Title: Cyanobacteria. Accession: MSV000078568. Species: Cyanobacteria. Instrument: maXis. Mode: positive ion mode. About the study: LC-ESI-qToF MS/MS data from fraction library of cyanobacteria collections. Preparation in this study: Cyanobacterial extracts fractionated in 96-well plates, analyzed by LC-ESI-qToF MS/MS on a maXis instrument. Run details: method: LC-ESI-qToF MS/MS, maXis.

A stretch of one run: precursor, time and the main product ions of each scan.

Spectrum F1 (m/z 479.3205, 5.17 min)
m/z | 95.0810 | 157.1282 | 192.1101 | 201.1655 | 248.1154 | 280.2584 | 295.1683 | 308.2417 | 327.0643 | 381.2151 | 384.2941 | 397.7349 | 403.2272 | 403.3149 | 412.2896 | 426.3247 | 440.3358 | 441.3379 | 458.3318 | 459.3474 | 477.2959 | 477.3640
norm. int. | 32 | 30 | 30 | 30 | 33 | 40 | 33 | 40 | 30 | 31 | 39 | 32 | 30 | 39 | 30 | 33 | 29 | 35 | 34 | 65 | 100 | 44

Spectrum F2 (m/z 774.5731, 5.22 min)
m/z | 156.1118 | 217.1591 | 264.1894 | 268.3333 | 311.9423 | 313.9774 | 315.1892 | 316.1939 | 318.2391 | 319.2401 | 389.8083 | 441.3508 | 462.9493 | 477.2978 | 478.3076 | 479.3076 | 480.2841 | 480.3117 | 481.3328 | 483.3430 | 772.3660 | 774.5778
norm. int. | 4 | 5 | 4 | 5 | 5 | 4 | 24 | 5 | 100 | 17 | 4 | 4 | 4 | 32 | 11 | 21 | 6 | 8 | 11 | 6 | 4 | 4

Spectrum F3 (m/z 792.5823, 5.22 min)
m/z | 206.1133 | 315.1989 | 318.2392 | 319.2399 | 320.2590 | 333.2081 | 336.2498 | 360.2447 | 389.2231 | 454.2463 | 477.3007 | 478.3058 | 479.3060 | 480.3172 | 481.3210 | 495.3002 | 496.3101 | 497.3222 | 498.3159 | 499.2895 | 709.2967
norm. int. | 11 | 7 | 100 | 17 | 10 | 5 | 22 | 4 | 4 | 4 | 7 | 5 | 10 | 9 | 4 | 7 | 5 | 8 | 7 | 6 | 4

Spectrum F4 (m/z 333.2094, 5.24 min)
m/z | 113.0589 | 119.0814 | 121.0638 | 121.0988 | 155.0841 | 165.1163 | 185.0939 | 191.1813 | 192.0965 | 206.1150 | 240.1517 | 254.1456 | 257.1463 | 258.2812 | 263.2289 | 264.1702 | 270.8333 | 280.2691 | 292.0580 | 295.2957 | 308.2416 | 318.2413
norm. int. | 6 | 6 | 10 | 7 | 7 | 7 | 8 | 7 | 7 | 100 | 6 | 8 | 7 | 7 | 6 | 6 | 8 | 6 | 7 | 9 | 7 | 30

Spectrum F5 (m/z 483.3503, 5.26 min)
m/z | 121.0639 | 175.1506 | 177.0045 | 209.1506 | 221.1469 | 245.0217 | 264.0670 | 281.1990 | 304.1846 | 326.0639 | 345.2975 | 349.1768 | 354.0565 | 377.6649 | 395.2939 | 396.7643 | 405.3163 | 434.2971 | 441.2902 | 465.2842 | 467.3566 | 481.3239
norm. int. | 14 | 15 | 24 | 13 | 13 | 14 | 13 | 14 | 15 | 17 | 13 | 13 | 19 | 17 | 13 | 14 | 14 | 17 | 13 | 15 | 13 | 100

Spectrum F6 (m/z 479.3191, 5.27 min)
m/z | 129.0477 | 150.1133 | 157.0958 | 183.1447 | 186.1597 | 188.1254 | 210.0786 | 227.9314 | 240.9756 | 246.0977 | 252.1287 | 315.2240 | 324.0705 | 399.2210 | 424.2277 | 440.3240 | 458.3270 | 459.3414 | 476.3441 | 477.2447 | 477.3026 | 479.3136
norm. int. | 81 | 25 | 27 | 27 | 25 | 30 | 39 | 26 | 46 | 26 | 25 | 26 | 26 | 26 | 31 | 57 | 35 | 39 | 38 | 43 | 81 | 100

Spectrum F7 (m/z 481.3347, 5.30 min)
m/z | 105.0706 | 123.0802 | 129.0456 | 130.0542 | 139.0300 | 169.0343 | 178.0811 | 186.0944 | 202.9988 | 210.0806 | 220.9367 | 240.9743 | 251.1183 | 273.1145 | 325.6944 | 352.0599 | 354.0628 | 374.7001 | 439.2901 | 450.1837 | 465.1663 | 479.3098
norm. int. | 23 | 27 | 100 | 24 | 38 | 27 | 25 | 27 | 25 | 26 | 23 | 34 | 23 | 25 | 24 | 27 | 39 | 27 | 29 | 28 | 25 | 99

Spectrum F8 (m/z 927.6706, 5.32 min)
m/z | 317.1777 | 318.1806 | 319.1805 | 335.1888 | 336.1928 | 341.2093 | 353.1977 | 595.4064 | 613.4122 | 614.4138 | 631.4242 | 632.4254 | 633.4263 | 637.4407
norm. int. | 100 | 18 | 5 | 62 | 13 | 9 | 12 | 5 | 6 | 6 | 74 | 26 | 9 | 4

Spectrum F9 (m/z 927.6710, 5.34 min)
m/z | 317.1788 | 318.1825 | 335.1897 | 336.1921 | 341.2059 | 353.1991 | 354.2017 | 595.3987 | 613.4119 | 614.4152 | 631.4246 | 632.4254 | 633.4283
norm. int. | 89 | 22 | 69 | 14 | 6 | 20 | 4 | 5 | 8 | 5 | 100 | 36 | 10

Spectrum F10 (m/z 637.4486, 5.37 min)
m/z | 103.0527 | 185.1199 | 276.2152 | 318.1743 | 319.2212 | 321.1754 | 323.1954 | 336.1888 | 338.1837 | 340.1541 | 341.2059 | 342.2077 | 343.2227
norm. int. | 4 | 5 | 4 | 5 | 6 | 4 | 10 | 5 | 4 | 5 | 100 | 33 | 16

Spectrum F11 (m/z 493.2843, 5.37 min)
m/z | 174.1328 | 177.0999 | 182.1008 | 223.1285 | 257.2232 | 276.1623 | 280.2671 | 313.1497 | 314.8073 | 317.1772 | 318.1830 | 335.1864 | 354.1931 | 391.2088 | 392.2116 | 413.1995 | 414.2019 | 415.1966 | 437.3219 | 472.3130 | 473.3243 | 491.3291
norm. int. | 11 | 13 | 12 | 12 | 11 | 11 | 18 | 19 | 10 | 29 | 18 | 51 | 11 | 100 | 21 | 49 | 21 | 13 | 10 | 12 | 21 | 16

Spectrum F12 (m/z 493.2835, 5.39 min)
m/z | 135.1262 | 137.0635 | 145.0985 | 147.1217 | 197.1314 | 199.1057 | 229.1198 | 317.1751 | 335.1905 | 371.1681 | 391.2075 | 393.2204 | 395.1939 | 413.2056 | 414.2060 | 431.2125 | 440.3151 | 473.3188 | 477.2891 | 491.2900 | 491.3515 | 493.2765
norm. int. | 5 | 13 | 7 | 6 | 6 | 5 | 6 | 22 | 11 | 6 | 47 | 6 | 8 | 20 | 11 | 5 | 7 | 9 | 6 | 6 | 6 | 100

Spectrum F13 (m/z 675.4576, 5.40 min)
m/z | 131.0890 | 229.0174 | 237.1009 | 253.1166 | 279.1247 | 295.1200 | 298.1438 | 317.1790 | 319.2299 | 336.2487 | 341.1972 | 344.2406 | 345.3049 | 377.2326 | 379.1708 | 379.2444 | 380.2455 | 381.2489 | 383.2213 | 397.2256 | 481.3351 | 657.4320
norm. int. | 11 | 10 | 15 | 10 | 17 | 22 | 16 | 13 | 10 | 17 | 11 | 11 | 11 | 12 | 11 | 100 | 31 | 19 | 15 | 13 | 11 | 17

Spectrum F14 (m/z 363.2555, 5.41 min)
m/z | 123.0450 | 139.1178 | 173.1336 | 191.1457 | 198.1146 | 205.1570 | 215.1420 | 219.0889 | 263.1645 | 276.0896 | 286.3058 | 299.1173 | 312.1539 | 315.1910 | 317.2086 | 321.9879 | 344.1595 | 347.2607 | 348.2700 | 360.1746 | 361.2329 | 363.2514
norm. int. | 1 | 1 | 1 | 1 | 1 | 1 | 1 | 1 | 1 | 1 | 1 | 1 | 1 | 1 | 1 | 1 | 1 | 2 | 1 | 1 | 8 | 100

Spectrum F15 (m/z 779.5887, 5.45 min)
m/z | 121.1231 | 137.0574 | 168.0906 | 184.1342 | 245.1216 | 301.2122 | 318.2416 | 319.2241 | 320.2257 | 349.1993 | 379.2564 | 465.3398 | 471.2087 | 479.3071 | 481.3219 | 482.3215 | 483.3440 | 484.3477 | 491.1899 | 631.8887 | 741.5120 | 762.5734
norm. int. | 4 | 5 | 5 | 5 | 5 | 8 | 18 | 100 | 54 | 5 | 5 | 7 | 5 | 11 | 13 | 5 | 33 | 10 | 4 | 5 | 5 | 5

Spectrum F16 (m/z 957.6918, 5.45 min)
m/z | 463.3185 | 465.3334 | 466.3306 | 479.3141 | 480.3145 | 481.3247 | 482.3350 | 483.3440 | 483.4236 | 484.3463 | 485.3545 | 487.8126 | 495.3047 | 496.3100 | 496.3523 | 497.3250 | 498.3253 | 499.3382 | 500.3386 | 501.3581 | 954.6507 | 955.6500
norm. int. | 10 | 16 | 10 | 30 | 21 | 34 | 13 | 100 | 8 | 27 | 11 | 5 | 31 | 8 | 7 | 62 | 15 | 34 | 15 | 10 | 6 | 6

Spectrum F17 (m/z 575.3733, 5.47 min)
m/z | 234.1110 | 249.1543 | 357.1769 | 361.2091 | 371.1915 | 373.2089 | 374.2080 | 375.2226 | 389.2047 | 390.2104 | 391.2110 | 403.2179 | 404.2244 | 421.2291 | 422.2381 | 479.3084 | 497.3282 | 498.3352 | 530.3046 | 533.3240 | 557.3500 | 575.3660
norm. int. | 9 | 8 | 35 | 9 | 24 | 40 | 15 | 10 | 100 | 32 | 12 | 38 | 28 | 15 | 10 | 14 | 9 | 8 | 8 | 11 | 12 | 46

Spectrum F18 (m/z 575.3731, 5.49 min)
m/z | 204.1005 | 208.0747 | 262.1074 | 275.1394 | 329.1857 | 357.1773 | 360.2024 | 363.1846 | 371.1896 | 373.2090 | 374.2108 | 389.2025 | 390.2082 | 403.2190 | 404.2234 | 421.2310 | 422.2241 | 479.3169 | 496.3133 | 497.3220 | 498.3206 | 575.3661
norm. int. | 4 | 5 | 6 | 5 | 5 | 21 | 9 | 5 | 6 | 26 | 10 | 100 | 25 | 44 | 22 | 5 | 8 | 5 | 5 | 6 | 5 | 32

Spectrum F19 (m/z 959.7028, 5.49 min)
m/z | 386.1863 | 465.3302 | 466.3305 | 471.3272 | 479.3074 | 480.3204 | 481.3235 | 482.3323 | 483.3433 | 484.3441 | 485.3485 | 493.2840 | 495.3041 | 496.3111 | 497.3231 | 498.3198 | 499.3357 | 500.3339 | 501.2945 | 735.4427 | 957.6791 | 959.6890
norm. int. | 6 | 7 | 8 | 6 | 21 | 10 | 44 | 13 | 100 | 45 | 11 | 8 | 7 | 7 | 65 | 14 | 15 | 10 | 8 | 7 | 11 | 13

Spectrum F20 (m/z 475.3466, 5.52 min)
m/z | 107.0838 | 109.1014 | 133.0997 | 149.0940 | 203.1822 | 213.1204 | 227.1777 | 251.1803 | 325.2169 | 338.2259 | 383.2939 | 395.2576 | 395.2916 | 397.3086 | 437.3065 | 440.3401 | 455.3200 | 456.3160 | 457.3267 | 458.3341 | 472.3547 | 473.3186
norm. int. | 22 | 29 | 22 | 26 | 20 | 21 | 20 | 20 | 21 | 23 | 24 | 27 | 21 | 20 | 20 | 27 | 49 | 29 | 100 | 21 | 33 | 63

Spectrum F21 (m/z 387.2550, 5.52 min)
m/z | 161.1350 | 169.0970 | 177.1130 | 218.9945 | 236.1101 | 245.1649 | 264.1218 | 267.1840 | 305.1815 | 309.2069 | 316.1750 | 327.1255 | 330.1526 | 341.2093 | 348.1954 | 358.2044 | 362.6933 | 367.2673 | 371.1220 | 375.1664 | 385.2388 | 387.2495
norm. int. | 10 | 10 | 9 | 8 | 8 | 8 | 10 | 8 | 9 | 8 | 8 | 8 | 10 | 16 | 8 | 10 | 8 | 10 | 9 | 9 | 11 | 100

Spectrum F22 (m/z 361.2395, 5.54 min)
m/z | 359.2204 | 361.2342
norm. int. | 63 | 100

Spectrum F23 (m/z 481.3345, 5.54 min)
m/z | 123.0781 | 134.1072 | 151.1489 | 157.1183 | 179.1025 | 193.0545 | 213.1321 | 215.1020 | 217.0726 | 239.0965 | 295.2437 | 383.2328 | 396.3392 | 398.2473 | 424.2072 | 425.3401 | 430.2254 | 431.3159 | 465.3339 | 479.2600 | 479.3148 | 481.3289
norm. int. | 5 | 5 | 5 | 6 | 7 | 5 | 6 | 5 | 6 | 6 | 5 | 6 | 5 | 6 | 5 | 5 | 5 | 6 | 8 | 15 | 57 | 100

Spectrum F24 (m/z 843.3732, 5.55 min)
m/z | 281.0981 | 309.1264 | 359.2198 | 361.2341 | 367.1337 | 371.1720 | 379.2401 | 385.1425 | 395.1666 | 453.1772 | 472.1918 | 481.2025 | 482.2100 | 482.3461 | 539.2119 | 557.2205 | 567.2458 | 654.2850 | 655.2708 | 729.2925 | 739.3145 | 843.3609
norm. int. | 27 | 12 | 22 | 12 | 29 | 10 | 14 | 14 | 32 | 23 | 11 | 14 | 14 | 11 | 14 | 15 | 20 | 15 | 11 | 11 | 11 | 100

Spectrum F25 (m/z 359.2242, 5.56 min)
m/z | 129.1259 | 130.1342 | 135.0793 | 141.0932 | 151.1114 | 155.1054 | 161.0961 | 166.1274 | 179.1071 | 193.1249 | 201.1473 | 202.1547 | 227.1262 | 239.1611 | 279.1901 | 293.2088 | 303.1579 | 320.2757 | 321.2372 | 341.1768 | 357.2038 | 359.2201
norm. int. | 1 | 1 | 1 | 1 | 1 | 1 | 1 | 1 | 1 | 1 | 2 | 1 | 1 | 2 | 1 | 2 | 1 | 1 | 1 | 1 | 1 | 100

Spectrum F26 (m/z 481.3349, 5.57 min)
m/z | 131.0480 | 210.1556 | 211.0726 | 215.0511 | 225.1634 | 249.1637 | 253.7682 | 288.1058 | 289.0897 | 302.1227 | 309.1544 | 332.0938 | 341.7194 | 359.1694 | 380.2528 | 401.2621 | 403.2673 | 413.0053 | 478.2998 | 479.2607 | 479.3110 | 481.3286
norm. int. | 5 | 5 | 5 | 4 | 4 | 5 | 5 | 6 | 5 | 5 | 6 | 5 | 4 | 5 | 5 | 4 | 6 | 4 | 6 | 8 | 38 | 100

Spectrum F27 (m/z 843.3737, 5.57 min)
m/z | 195.0572 | 281.1000 | 299.1098 | 309.1296 | 359.2218 | 367.1321 | 385.1436 | 395.1688 | 434.2899 | 453.1695 | 456.2682 | 471.1814 | 479.3115 | 481.2007 | 482.2091 | 557.2136 | 567.2394 | 568.2408 | 653.2687 | 739.2988 | 740.3287 | 843.3621
norm. int. | 11 | 28 | 12 | 18 | 19 | 10 | 10 | 28 | 9 | 19 | 8 | 24 | 14 | 23 | 11 | 14 | 10 | 8 | 11 | 13 | 9 | 100

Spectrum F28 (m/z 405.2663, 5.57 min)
m/z | 108.0868 | 109.0947 | 119.0866 | 121.1033 | 143.0893 | 145.0968 | 155.0861 | 173.0968 | 177.1607 | 185.0969 | 185.1319 | 209.1355 | 220.0915 | 248.1531 | 292.1024 | 315.2556 | 319.0979 | 341.2339 | 387.2543 | 389.3163 | 403.2419 | 403.3049
norm. int. | 54 | 44 | 77 | 47 | 83 | 48 | 47 | 54 | 50 | 48 | 44 | 59 | 53 | 52 | 45 | 52 | 48 | 47 | 100 | 67 | 95 | 64

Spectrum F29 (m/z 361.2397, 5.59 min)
m/z | 359.2185 | 361.2351
norm. int. | 73 | 100

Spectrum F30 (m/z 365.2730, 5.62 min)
m/z | 123.1111 | 129.0749 | 148.0815 | 163.1091 | 163.1360 | 177.0202 | 177.1368 | 194.1292 | 221.1971 | 227.0337 | 232.9828 | 247.1727 | 249.1857 | 291.1269 | 305.2509 | 329.2476 | 334.1533 | 343.2146 | 347.2573 | 348.2606 | 350.2931 | 363.2472
norm. int. | 15 | 14 | 12 | 33 | 14 | 12 | 12 | 12 | 12 | 12 | 12 | 14 | 13 | 14 | 12 | 32 | 12 | 12 | 82 | 12 | 12 | 100
